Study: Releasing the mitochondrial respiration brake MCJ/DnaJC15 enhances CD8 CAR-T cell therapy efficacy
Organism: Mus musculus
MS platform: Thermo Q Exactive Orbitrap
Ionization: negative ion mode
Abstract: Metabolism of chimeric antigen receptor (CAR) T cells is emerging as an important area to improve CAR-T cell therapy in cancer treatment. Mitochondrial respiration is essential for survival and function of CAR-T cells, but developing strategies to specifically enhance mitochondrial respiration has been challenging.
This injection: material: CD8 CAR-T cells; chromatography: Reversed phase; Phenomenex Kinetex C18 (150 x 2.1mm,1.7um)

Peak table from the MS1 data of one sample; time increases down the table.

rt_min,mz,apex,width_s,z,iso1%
2.26,357.086,1.4e5,7,-,-
2.26,812.508,9.1e4,4,-,-
2.26,195.051,8.3e4,4,-,-
2.27,239.165,1.9e5,3,-,-
2.27,726.544,1.8e5,15,-,-
2.27,853.506,1.6e5,21,-,-
2.27,151.040,9.3e4,5,-,-
2.27,900.569,8.5e4,3,-,-
2.27,167.038,2.8e5,1,-,-
2.27,741.527,1.9e5,8,-,-
2.27,495.300,1.5e5,9,-,-
2.27,307.200,1.2e5,2,-,-
2.27,339.254,1.2e5,4,-,-
2.27,814.523,1.2e5,5,-,-
2.27,139.040,1.1e5,2,-,-
2.28,909.550,4.1e5,8,1,60
2.28,776.543,4.1e5,8,-,-
2.28,98.619,2.2e5,3,-,-
2.28,453.085,1.6e5,3,-,-
2.28,98.507,1.5e5,6,-,-
2.28,392.284,1.3e5,2,-,-
2.28,257.103,1.1e5,10,-,-
2.28,343.249,1.8e5,7,-,-
2.28,562.315,8.9e4,2,-,-
2.28,93.021,1.4e5,7,-,-
2.28,100.934,9.3e4,1,-,-
2.29,283.228,1.8e5,5,-,-
2.29,383.280,1.2e5,2,-,-
2.29,147.959,1.2e5,4,-,-
2.29,777.547,1.0e5,5,-,-
2.29,745.503,6.0e5,8,1,49
2.29,305.176,4.9e5,4,-,-
2.29,407.266,4.3e5,19,-,-
2.29,375.309,3.1e5,4,-,-
2.29,357.228,2.3e5,3,-,-
2.29,612.261,1.8e5,3,-,-
2.29,865.571,1.7e5,9,-,-
2.29,103.040,1.6e5,4,-,-
2.29,281.249,1.3e5,14,-,-
2.29,83.281,1.3e5,6,-,-
